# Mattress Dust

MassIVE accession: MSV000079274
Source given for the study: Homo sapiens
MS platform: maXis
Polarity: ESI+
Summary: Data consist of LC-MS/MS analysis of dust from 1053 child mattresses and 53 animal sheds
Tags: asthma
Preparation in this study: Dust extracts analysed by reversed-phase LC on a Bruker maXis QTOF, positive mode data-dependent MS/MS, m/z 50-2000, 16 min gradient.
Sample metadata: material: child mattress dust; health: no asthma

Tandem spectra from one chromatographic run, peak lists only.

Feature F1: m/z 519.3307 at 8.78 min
-----
133.086; 0.05
144.078; 0.07
166.092; 0.03
177.112; 0.05
333.193; 0.03
401.235; 0.03
516.326; 0.03
516.827; 0.05
517.369; 0.05
519.331; 1.00
-----

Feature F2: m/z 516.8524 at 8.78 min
-----
133.086; 0.66
144.078; 0.20
166.092; 0.21
177.112; 1.00
199.125; 0.29
221.138; 0.19
333.189; 0.52
377.213; 0.30
419.220; 0.18
481.262; 0.23
-----

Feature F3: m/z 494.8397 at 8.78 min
-----
133.087; 1.00
134.089; 0.46
144.076; 0.79
166.089; 0.67
177.113; 0.76
221.137; 0.74
289.159; 0.60
333.188; 0.64
377.213; 0.96
481.263; 0.36
-----

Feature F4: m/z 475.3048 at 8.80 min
-----
133.087; 0.04
144.076; 0.04
177.113; 0.08
289.162; 0.04
333.188; 0.06
377.214; 0.04
472.292; 0.04
472.800; 0.03
473.344; 0.03
475.304; 1.00
-----

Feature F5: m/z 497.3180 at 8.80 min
-----
133.087; 0.05
144.077; 0.05
166.088; 0.04
177.114; 0.04
289.167; 0.03
333.185; 0.08
378.215; 0.02
421.244; 0.02
437.236; 0.03
497.318; 1.00
-----

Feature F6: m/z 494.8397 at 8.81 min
-----
133.087; 1.00
144.077; 0.50
166.090; 0.35
177.110; 0.55
289.162; 0.30
333.185; 0.59
375.203; 0.29
377.213; 0.54
419.221; 0.32
481.259; 0.27
-----

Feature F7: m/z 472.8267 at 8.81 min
-----
133.086; 0.38
144.078; 0.29
166.085; 0.10
177.112; 0.28
221.137; 0.18
333.185; 0.20
377.211; 0.21
378.212; 0.08
391.278; 0.10
471.235; 1.00
-----

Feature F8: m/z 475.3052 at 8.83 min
-----
133.087; 0.06
177.113; 0.04
289.161; 0.03
290.167; 0.03
333.186; 0.06
472.295; 0.04
472.800; 0.05
473.298; 0.03
473.344; 0.05
475.305; 1.00
-----

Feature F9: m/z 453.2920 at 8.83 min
-----
177.111; 0.04
289.165; 0.04
333.187; 0.06
369.297; 0.05
370.301; 0.06
371.301; 0.05
377.217; 0.05
450.281; 0.06
450.788; 0.05
453.292; 1.00
-----

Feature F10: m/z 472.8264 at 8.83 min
-----
133.086; 0.15
142.939; 0.11
144.077; 0.26
177.116; 0.11
221.145; 0.06
333.186; 0.16
375.202; 0.08
391.272; 0.06
437.234; 0.06
471.234; 1.00
-----

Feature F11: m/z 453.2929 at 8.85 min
-----
133.089; 0.04
144.075; 0.07
177.113; 0.04
333.187; 0.05
369.298; 0.05
370.299; 0.06
450.292; 0.05
450.791; 0.07
451.282; 0.06
453.293; 1.00
-----

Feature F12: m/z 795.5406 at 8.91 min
-----
795.540; 1.00
-----
